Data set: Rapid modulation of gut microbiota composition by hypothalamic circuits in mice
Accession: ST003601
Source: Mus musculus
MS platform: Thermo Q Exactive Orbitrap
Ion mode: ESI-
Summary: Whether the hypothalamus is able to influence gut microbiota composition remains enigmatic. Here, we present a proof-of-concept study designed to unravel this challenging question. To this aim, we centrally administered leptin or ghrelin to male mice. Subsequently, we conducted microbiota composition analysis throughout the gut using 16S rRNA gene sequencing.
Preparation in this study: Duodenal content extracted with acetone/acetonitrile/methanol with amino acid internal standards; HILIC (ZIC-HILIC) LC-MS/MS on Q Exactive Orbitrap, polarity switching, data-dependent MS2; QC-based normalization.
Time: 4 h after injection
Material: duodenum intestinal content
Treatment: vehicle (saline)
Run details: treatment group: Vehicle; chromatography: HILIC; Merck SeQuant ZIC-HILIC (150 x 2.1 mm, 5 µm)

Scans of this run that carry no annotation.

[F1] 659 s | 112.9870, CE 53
68.9958 100
91.9920 4

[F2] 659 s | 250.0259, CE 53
79.9578 100
80.9573 12
124.0088 16
125.0133 9

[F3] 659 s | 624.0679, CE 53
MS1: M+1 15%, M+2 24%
79.9577 100
124.0088 66

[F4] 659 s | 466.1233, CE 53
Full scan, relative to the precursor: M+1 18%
79.9578 100
124.0088 32

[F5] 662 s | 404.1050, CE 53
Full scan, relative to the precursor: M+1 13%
61.9884 100

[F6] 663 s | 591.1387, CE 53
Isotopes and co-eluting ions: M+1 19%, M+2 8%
79.9577 100
91.9874 5
91.9935 10
124.0087 36

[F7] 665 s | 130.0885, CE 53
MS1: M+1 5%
71.0843 13
75.9676 10
90.9942 12
91.9899 46
100.9194 11
128.0365 26
130.0888 100

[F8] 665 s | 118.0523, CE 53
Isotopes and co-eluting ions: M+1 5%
72.0092 48
74.0249 100
91.9888 7
91.9943 7
118.0525 28

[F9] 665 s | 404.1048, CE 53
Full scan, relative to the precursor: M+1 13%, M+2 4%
61.9883 100

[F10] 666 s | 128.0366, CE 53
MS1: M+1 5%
50.6270 70
50.7648 76
50.9131 67
55.5629 75
63.5919 82
80.2088 86
104.1284 81
128.0372 100

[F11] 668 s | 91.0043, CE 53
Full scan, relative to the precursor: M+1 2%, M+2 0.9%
52.0043 82
81.3499 100

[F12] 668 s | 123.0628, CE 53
75.0130 57
77.0288 100
123.0629 33

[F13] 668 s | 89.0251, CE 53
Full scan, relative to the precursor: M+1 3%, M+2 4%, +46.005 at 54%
59.0137 1
60.9810 1
71.0140 3
81.0157 1
89.0251 100

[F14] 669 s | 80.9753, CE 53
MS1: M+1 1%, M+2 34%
53.1161 100
56.0153 96
71.4917 87

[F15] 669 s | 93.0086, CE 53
69.9922 76
93.0103 100

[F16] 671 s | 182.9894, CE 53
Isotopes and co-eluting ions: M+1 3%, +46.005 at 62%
68.9959 100
112.9871 23

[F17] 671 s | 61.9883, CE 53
61.9883 100

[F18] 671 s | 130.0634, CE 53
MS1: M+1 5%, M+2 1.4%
88.0411 100

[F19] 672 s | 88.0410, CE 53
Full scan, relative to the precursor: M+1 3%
73.7142 2
88.0411 100

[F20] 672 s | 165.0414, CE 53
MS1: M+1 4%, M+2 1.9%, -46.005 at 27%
50.4763 16
53.6536 18
54.1054 16
58.1316 18
60.5283 18
61.5431 16
62.4716 19
63.7066 17
71.0140 35
73.3328 20
75.0088 100
104.6354 22
135.4506 21
157.3359 22
165.0421 55

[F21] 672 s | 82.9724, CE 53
53.4311 14
61.5995 13
66.9594 100
80.1210 14

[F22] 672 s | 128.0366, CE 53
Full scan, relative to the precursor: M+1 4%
64.9517 11
89.0833 11
91.9891 20
119.9346 14
128.0365 100

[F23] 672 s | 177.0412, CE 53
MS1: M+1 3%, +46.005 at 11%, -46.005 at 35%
58.5330 68
62.0993 75
78.1136 71
91.9890 100
143.8594 91

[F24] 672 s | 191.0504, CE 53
59.0139 45
85.0303 58
91.9896 47
112.9904 43
113.0738 100
178.9166 45

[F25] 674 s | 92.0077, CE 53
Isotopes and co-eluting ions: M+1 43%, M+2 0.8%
58.9732 80
66.7073 100
69.7815 85
70.1163 85
78.5841 87
88.7923 89

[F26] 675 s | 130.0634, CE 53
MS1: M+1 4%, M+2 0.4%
88.0411 57
89.0444 100

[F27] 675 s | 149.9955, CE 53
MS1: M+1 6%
90.0434 43
91.9911 100
100.9655 44
122.0013 43
147.9486 54
149.9946 50

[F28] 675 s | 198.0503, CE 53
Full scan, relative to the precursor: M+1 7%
51.8987 6
63.0798 8
88.0410 100
91.9889 8
155.0201 8

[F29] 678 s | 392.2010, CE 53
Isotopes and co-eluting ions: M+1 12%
88.0411 100
91.9895 4
130.0639 8

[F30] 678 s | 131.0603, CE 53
88.0410 58
89.0444 100

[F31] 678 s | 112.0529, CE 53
78.9595 10
91.9890 9
97.0293 18
112.0530 100

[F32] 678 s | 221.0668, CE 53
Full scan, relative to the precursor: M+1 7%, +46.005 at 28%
58.3010 32
59.0139 100
89.6316 31
130.4446 33
143.4280 34
159.0561 40
178.5324 51

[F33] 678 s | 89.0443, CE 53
71.0141 100
76.1022 58
87.0097 100

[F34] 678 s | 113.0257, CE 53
68.9959 100

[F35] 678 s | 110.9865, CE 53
78.9594 100

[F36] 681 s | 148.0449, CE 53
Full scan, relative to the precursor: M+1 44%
59.8231 60
66.6196 63
91.9891 100
91.9938 94
96.1035 69

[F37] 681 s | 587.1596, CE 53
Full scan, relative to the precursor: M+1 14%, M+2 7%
78.9594 100
96.9705 4
152.9973 7
245.0432 6

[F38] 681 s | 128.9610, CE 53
76.8962 25
77.9771 25
84.9438 100

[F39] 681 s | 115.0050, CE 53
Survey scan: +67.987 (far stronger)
54.2261 74
63.8087 63
71.0139 91
73.7130 83
83.4298 75
91.9889 100
91.9940 82

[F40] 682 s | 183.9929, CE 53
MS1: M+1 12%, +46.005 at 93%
68.9958 100
69.9993 42
91.9929 18
100.9714 14
102.9005 14
107.0697 14
113.9905 18
145.8838 14

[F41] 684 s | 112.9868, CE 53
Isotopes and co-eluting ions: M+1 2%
68.9958 100
112.9872 5

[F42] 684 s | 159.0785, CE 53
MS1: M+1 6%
87.0570 17
88.0411 58
91.9909 17
98.0626 13
115.0892 33
148.0504 9
148.9401 9
159.0786 100

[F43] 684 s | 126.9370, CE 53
53.3060 16
69.8529 19
77.6017 18
82.9464 100
105.9170 18

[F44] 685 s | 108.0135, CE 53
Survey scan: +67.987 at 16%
63.9624 100
64.9701 5

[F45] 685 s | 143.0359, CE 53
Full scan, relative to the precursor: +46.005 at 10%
57.8943 79
68.9951 86
77.0461 90
90.0535 88
91.9909 100

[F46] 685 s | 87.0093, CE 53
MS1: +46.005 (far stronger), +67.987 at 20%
53.3496 41
54.0274 45
58.7083 39
71.7430 44
75.4855 43
85.1937 48
87.0092 100

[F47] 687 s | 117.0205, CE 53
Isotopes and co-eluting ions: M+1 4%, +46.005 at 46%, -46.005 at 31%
73.0297 100
91.9909 9
99.0098 8
117.0205 25

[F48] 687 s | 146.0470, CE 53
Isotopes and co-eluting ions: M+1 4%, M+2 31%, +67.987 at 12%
91.9910 19
102.0573 100
116.9016 7
128.0369 49
146.0472 28

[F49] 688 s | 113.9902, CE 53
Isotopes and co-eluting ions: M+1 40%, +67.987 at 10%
54.0537 46
61.0485 56
80.9631 62
91.9915 100
109.1030 58

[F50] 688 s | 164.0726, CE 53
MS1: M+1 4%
52.8343 64
54.7541 57
57.5865 62
91.9891 100
104.4831 73
105.1179 73

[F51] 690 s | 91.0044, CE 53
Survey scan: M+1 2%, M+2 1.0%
85.2725 100
